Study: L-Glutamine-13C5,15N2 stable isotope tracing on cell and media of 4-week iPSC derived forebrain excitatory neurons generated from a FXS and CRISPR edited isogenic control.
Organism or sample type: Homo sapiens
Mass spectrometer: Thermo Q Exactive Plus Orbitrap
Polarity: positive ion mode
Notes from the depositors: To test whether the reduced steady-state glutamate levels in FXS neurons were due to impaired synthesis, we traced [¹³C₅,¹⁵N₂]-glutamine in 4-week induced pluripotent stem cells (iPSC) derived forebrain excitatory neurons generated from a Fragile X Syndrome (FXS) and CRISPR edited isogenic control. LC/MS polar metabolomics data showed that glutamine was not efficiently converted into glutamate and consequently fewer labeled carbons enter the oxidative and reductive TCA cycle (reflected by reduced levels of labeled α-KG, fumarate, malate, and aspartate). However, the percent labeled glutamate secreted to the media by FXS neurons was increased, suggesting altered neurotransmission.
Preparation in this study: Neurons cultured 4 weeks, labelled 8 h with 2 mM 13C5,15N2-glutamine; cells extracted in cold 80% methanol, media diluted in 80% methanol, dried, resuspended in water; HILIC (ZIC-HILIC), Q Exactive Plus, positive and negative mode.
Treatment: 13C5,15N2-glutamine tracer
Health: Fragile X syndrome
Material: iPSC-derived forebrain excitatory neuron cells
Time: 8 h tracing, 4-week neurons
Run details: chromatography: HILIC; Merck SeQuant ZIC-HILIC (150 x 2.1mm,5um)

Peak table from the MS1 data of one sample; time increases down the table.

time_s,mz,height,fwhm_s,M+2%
184,269.099,4.7e4,12,-
186,157.170,5.7e5,32,-
186,284.197,2.0e5,29,-
186,753.083,6.7e4,9,-
186,531.408,5.4e4,26,-
186,358.207,5.1e4,10,-
186,87.045,5.0e4,14,-
187,208.154,9.6e5,22,-
187,279.091,6.8e5,20,-
187,425.138,4.9e5,23,-
187,216.123,3.9e5,35,-
187,399.027,2.3e5,20,-
187,452.185,1.5e5,16,-
187,550.628,1.3e5,74,-
187,181.097,7.0e4,117,-
187,158.165,7.0e4,6,-
187,199.116,4.9e4,14,-
188,184.097,1.8e5,55,-
188,539.147,1.3e5,17,-
188,315.112,1.1e5,26,-
188,326.280,5.8e4,19,-
188,115.070,5.5e4,65,-
190,123.049,3.8e5,7,-
190,120.048,1.2e5,16,-
190,133.097,1.2e5,240,-
190,189.066,9.3e4,19,-
190,440.054,9.2e4,17,-
190,206.067,6.4e4,87,-
190,136.112,6.2e4,13,-
190,200.128,6.1e4,9,-
190,158.093,4.8e4,13,-
191,246.134,2.7e5,37,-
191,158.173,8.9e4,24,-
191,236.129,8.3e4,30,-
191,218.103,8.1e4,56,-
191,309.227,7.6e4,102,-
191,185.129,6.8e4,71,-
191,120.102,6.7e4,13,-
191,297.154,6.6e4,19,-
191,171.153,6.5e4,9,-
191,125.090,5.8e4,16,-
193,80.050,8.1e5,14,-
193,119.061,6.6e5,13,-
193,96.045,3.8e5,24,-
193,138.055,2.8e5,16,-
193,174.113,2.6e5,32,-
193,79.042,2.4e5,17,-
193,128.107,1.7e5,39,-
193,220.108,1.7e5,22,-
193,611.160,1.3e5,13,-
193,137.107,1.3e5,14,-
193,314.181,1.1e5,16,-
193,265.118,9.2e4,26,-
193,220.097,8.9e4,14,-
193,560.471,7.9e4,35,-
193,199.054,7.8e4,20,-
193,359.095,7.7e4,24,-
193,200.237,6.8e4,94,-
193,156.150,6.6e4,64,-
193,222.122,6.3e4,9,-
193,184.133,6.0e4,39,-
193,215.103,5.0e4,49,-
193,170.081,4.7e4,11,-
194,125.082,4.2e5,142,-
194,170.118,3.4e5,49,-
194,237.135,2.3e5,20,-
194,105.045,1.9e5,74,-
194,167.099,1.0e5,14,-
194,270.155,9.1e4,33,-
194,238.107,6.8e4,14,-
194,144.077,6.8e4,14,-
194,250.107,6.7e4,42,-
196,139.098,4.1e5,17,-
196,123.062,3.4e5,16,-
196,218.175,1.4e5,23,-
196,176.118,9.3e4,20,-
196,167.118,8.7e4,68,-
196,130.098,8.4e4,59,-
196,177.077,7.7e4,56,-
196,150.128,7.1e4,58,-
196,227.103,6.3e4,16,-
196,146.118,5.9e4,37,-
196,162.066,5.6e4,13,-
196,218.139,5.6e4,11,-
196,369.428,5.4e4,36,-
196,154.061,5.4e4,23,-
196,439.209,5.1e4,19,-
197,168.090,3.2e5,14,-
197,596.190,2.3e5,16,-
197,123.070,2.2e5,7,-
197,205.064,1.7e5,22,-
197,217.010,1.1e5,16,-
197,402.212,1.0e5,24,-
197,288.108,9.0e4,16,-
197,398.232,8.1e4,81,-
197,183.113,8.1e4,45,-
197,228.146,7.3e4,28,-
197,639.150,6.8e4,9,-
197,81.053,5.9e4,13,-
197,245.150,5.2e4,43,-
198,158.081,2.9e5,19,-
198,123.067,2.3e5,88,-
198,235.119,8.9e4,27,-
198,261.121,6.8e4,42,-
198,187.144,6.4e4,65,-
198,133.105,6.1e4,68,-
198,169.109,4.9e4,12,-
198,532.439,4.8e4,29,-
200,253.128,1.5e5,30,-
200,140.071,1.3e5,17,-
200,259.108,8.4e4,27,-
200,91.095,4.4e4,12,-
200,135.117,4.3e4,15,-
201,277.118,3.9e5,23,-
201,250.051,3.9e5,68,-
201,148.097,3.3e5,49,-
201,166.050,2.6e5,14,-
201,167.107,7.7e4,9,-
201,168.102,5.9e4,29,-
201,214.108,5.5e4,32,-
201,429.279,5.1e4,12,-
201,119.090,5.0e4,20,-
203,144.066,5.5e5,25,-
203,370.140,5.4e5,32,-
203,235.080,8.9e4,74,-
203,250.093,8.7e4,13,-
203,316.175,8.0e4,26,-
203,70.049,5.6e4,6,-
203,302.124,4.8e4,12,-
204,126.066,9.0e5,19,-
204,438.206,1.7e5,29,-
204,290.102,1.4e5,22,-
204,159.076,1.2e5,23,-
204,196.097,5.9e4,9,-
204,302.196,4.7e4,12,-
206,168.069,8.9e4,55,-
206,186.222,5.0e4,45,-
207,197.103,1.9e5,20,-
207,232.118,1.8e5,23,-
207,171.077,5.0e4,16,-
207,268.104,3.6e4,7,-
209,224.038,3.4e5,16,-
209,129.066,2.5e5,19,-
209,246.170,1.9e5,23,-
209,124.112,9.7e4,82,-
209,405.199,8.0e4,51,-
209,286.958,6.2e4,100,-
209,165.102,5.9e4,56,-
209,709.514,4.0e4,13,-
210,204.123,1.2e5,32,-
210,101.060,6.7e4,78,-
210,173.082,5.3e4,20,-
210,269.099,4.6e4,9,-
210,83.050,4.1e4,12,-
210,238.180,3.9e4,7,-
211,128.954,8.3e5,56,-
211,96.081,4.8e5,85,-
211,268.118,3.3e5,25,-
211,161.092,8.1e4,104,-
211,78.956,6.5e4,17,-
211,260.103,5.6e4,15,-
211,269.211,3.9e4,9,-
213,127.087,9.6e5,19,-
213,139.123,7.7e5,72,-
213,144.928,2.6e5,54,-
213,154.050,1.4e5,15,-
213,125.038,5.6e4,20,-
213,297.000,5.1e4,17,-
213,209.165,4.0e4,16,-
213,111.075,3.6e4,17,-
214,257.103,1.0e5,17,-
214,239.070,6.7e4,33,-
214,136.112,6.0e4,49,-
214,287.127,4.5e4,13,-
214,290.269,4.3e4,25,-
214,169.108,4.2e4,17,-
214,93.045,4.2e4,20,-
214,147.055,3.8e4,25,-
214,100.087,3.8e4,10,-
216,143.082,6.2e5,26,-
216,220.118,2.6e5,26,-
216,202.108,2.5e5,29,-
216,206.093,8.7e4,17,-
216,170.129,6.0e4,41,-
216,198.076,4.9e4,12,-
216,103.132,3.8e4,13,-
217,121.040,4.2e5,16,-
217,132.056,1.0e5,150,-
217,215.077,4.3e4,15,-
219,139.050,3.1e5,23,-
219,134.081,1.9e5,17,-
219,156.102,1.7e5,45,-
219,162.113,4.6e4,22,-
220,100.022,5.3e5,19,-
220,279.101,1.1e5,20,-
220,208.060,1.0e5,23,-
220,154.123,8.0e4,52,-
220,189.991,6.4e4,14,-
220,87.045,4.7e4,19,-
220,240.143,4.3e4,20,-
222,271.075,1.3e5,22,-
222,110.097,6.1e4,9,-
222,339.264,5.7e4,29,-
222,234.918,5.3e4,22,-
222,144.085,4.7e4,12,-
222,184.133,4.1e4,9,-
223,112.087,1.0e6,26,-
223,170.081,8.7e5,14,-
223,182.081,7.6e4,7,-
223,248.092,7.2e4,25,-
223,187.098,6.1e4,29,-
223,126.128,5.7e4,58,-
223,154.990,5.7e4,64,-
223,186.149,4.8e4,16,-
225,343.307,7.4e4,62,-
225,236.165,4.9e4,22,-
226,176.092,4.6e5,23,-
226,289.046,9.7e4,35,-
226,89.108,9.1e4,75,-
226,168.946,9.0e4,46,-
226,560.470,7.4e4,38,-
226,150.072,7.0e4,14,-
226,195.113,5.9e4,97,-
226,116.082,5.5e4,46,-
226,226.118,5.5e4,6,-
226,200.128,5.3e4,30,-
226,200.165,5.2e4,19,-
226,269.211,4.9e4,27,-
227,112.087,1.0e6,70,-
227,122.060,9.4e5,9,-
227,94.066,6.2e5,9,-
227,212.033,8.2e4,52,-
227,154.061,5.9e4,14,-
227,531.407,5.4e4,33,-
227,98.073,4.4e4,14,-
229,267.047,4.2e5,17,-
229,267.064,2.3e5,35,-
229,169.063,2.1e5,14,-
229,191.082,1.4e5,16,-
229,311.028,1.2e5,36,-
229,163.133,9.5e4,23,-
229,238.107,8.9e4,23,-
229,124.039,8.8e4,137,-
229,289.029,8.5e4,19,-
229,148.039,8.4e4,10,-
229,106.066,7.1e4,23,-
229,265.155,7.0e4,81,-
229,234.185,6.8e4,97,-
229,209.092,6.4e4,17,-
229,120.066,5.7e4,58,-
229,213.094,5.4e4,30,-
229,168.135,5.3e4,10,-
229,163.112,5.2e4,58,-
229,133.076,5.2e4,25,-
229,269.099,4.8e4,7,-
229,134.060,4.7e4,9,-
229,222.122,4.7e4,10,-
229,154.134,4.2e4,27,-
230,186.076,4.1e5,14,-
230,168.073,3.6e5,14,-
230,105.045,1.2e5,10,-
230,168.077,1.1e5,17,-
230,375.098,6.4e4,30,-
230,436.342,6.0e4,38,-
232,122.060,9.4e5,7,-
232,94.066,5.8e5,9,-
232,150.049,3.5e5,16,-
232,209.102,2.1e5,26,-
232,150.074,8.9e4,7,-
232,208.133,8.4e4,92,-
232,159.100,7.8e4,29,-
232,163.087,6.6e4,33,-
232,159.157,6.4e4,58,-
232,383.217,6.3e4,32,-
232,209.129,5.6e4,16,-
232,144.077,4.5e4,26,-
233,139.087,3.4e5,25,-
233,162.055,2.5e5,16,-
233,146.980,2.1e5,236,-
233,175.119,6.3e4,55,-
233,113.060,6.0e4,27,-
233,208.097,5.7e4,52,-
233,196.097,5.0e4,16,-
233,215.139,4.9e4,48,-
233,173.082,4.8e4,12,-
235,234.134,9.5e5,32,-
235,232.154,3.7e5,25,-
235,127.050,1.5e5,17,-
235,231.134,6.7e4,33,-
235,94.046,5.7e4,16,-
235,133.080,5.3e4,22,-
235,166.975,5.0e4,39,-
235,397.080,4.2e4,13,-
235,147.078,3.9e4,20,-
235,158.093,3.7e4,7,-
236,377.145,1.3e5,20,-
236,155.107,6.2e4,26,-
236,128.144,5.5e4,25,-
236,245.101,5.0e4,23,-
236,154.050,4.9e4,10,-
238,139.123,8.4e5,23,-
238,188.092,4.4e5,20,-
238,150.077,7.9e4,65,-
238,150.091,5.3e4,17,-
238,275.114,4.3e4,12,-
239,143.154,4.4e5,38,-
239,235.137,1.3e5,27,-
239,158.165,8.7e4,82,-
239,217.119,6.5e4,36,-
239,176.107,5.3e4,13,-
239,326.280,5.0e4,10,-
239,87.045,4.9e4,13,-
239,166.123,4.5e4,7,-
239,120.102,4.1e4,10,-
240,150.113,8.1e5,20,-
240,181.108,2.8e5,20,-
240,165.066,1.3e5,20,-
240,357.088,8.3e4,25,-
240,337.111,8.3e4,26,-
240,379.070,6.3e4,13,-
240,234.918,5.3e4,16,-
240,189.123,4.9e4,9,-
240,78.956,4.9e4,12,-
240,393.297,4.7e4,12,-
240,434.098,4.2e4,19,-
242,331.129,4.1e5,23,-
242,236.073,5.0e4,12,-
242,233.158,5.0e4,13,-
242,110.097,4.4e4,12,-
243,350.113,5.2e4,14,-
243,160.901,3.6e4,7,-
245,454.164,6.4e4,32,-
245,182.118,5.7e4,48,-
248,90.092,8.9e5,181,-
248,146.154,7.1e4,65,-
248,116.127,6.4e4,65,-
248,104.037,4.8e4,23,-
248,186.944,3.8e4,9,-
248,97.992,3.7e4,10,-
249,269.100,8.2e4,17,-
249,266.080,8.0e4,54,-
249,152.107,7.5e4,17,-
249,71.061,7.5e4,23,-
249,529.178,7.2e4,45,-
249,185.129,7.1e4,16,-
249,194.081,7.0e4,14,-
249,135.117,5.5e4,33,-
249,125.038,5.5e4,39,-
249,226.180,5.2e4,16,-
249,178.086,4.5e4,20,-
251,183.088,1.0e5,32,-
251,216.159,8.1e4,17,-
251,436.342,5.7e4,9,-
251,269.062,5.6e4,10,-
252,228.087,3.0e5,20,-
252,200.128,6.2e4,20,-
252,207.113,4.4e4,14,-
252,179.118,4.1e4,16,-
253,272.121,1.3e5,17,-
253,75.058,1.2e5,27,-
253,327.106,8.4e4,20,-
253,663.453,6.6e4,16,-
253,339.264,6.1e4,32,-
255,74.061,9.2e5,71,-
255,240.142,5.7e4,10,-
256,95.061,6.7e5,44,-
256,267.174,5.4e5,40,-
256,410.138,2.8e5,30,-
256,134.027,2.2e5,13,-
256,264.144,1.3e5,33,-
256,119.090,6.8e4,13,-
256,127.062,6.5e4,36,-
256,335.026,5.4e4,10,-
258,123.041,4.1e5,120,-
258,264.082,1.2e5,17,-
258,305.110,1.0e5,13,-
258,159.092,9.5e4,32,-
258,506.121,8.0e4,16,-
258,76.281,7.6e4,20,-
258,218.103,7.5e4,45,-
258,583.051,7.4e4,11,-
258,311.007,7.0e4,14,-
258,308.170,6.8e4,25,-
258,179.082,6.4e4,29,-
258,286.310,6.1e4,42,-
258,225.123,5.5e4,13,-
259,273.051,7.4e5,19,-
259,481.212,6.5e5,24,-
259,295.033,2.9e5,16,-
259,545.096,1.2e5,12,-
259,429.279,4.8e4,7,-
259,311.269,4.7e4,13,-
261,567.078,1.9e5,19,-
261,221.092,1.3e5,17,-
261,523.114,1.2e5,13,-
261,89.055,9.6e4,150,-
261,291.101,8.8e4,17,-
261,189.114,6.9e4,26,-
261,170.129,5.7e4,26,-
261,167.118,5.6e4,36,-
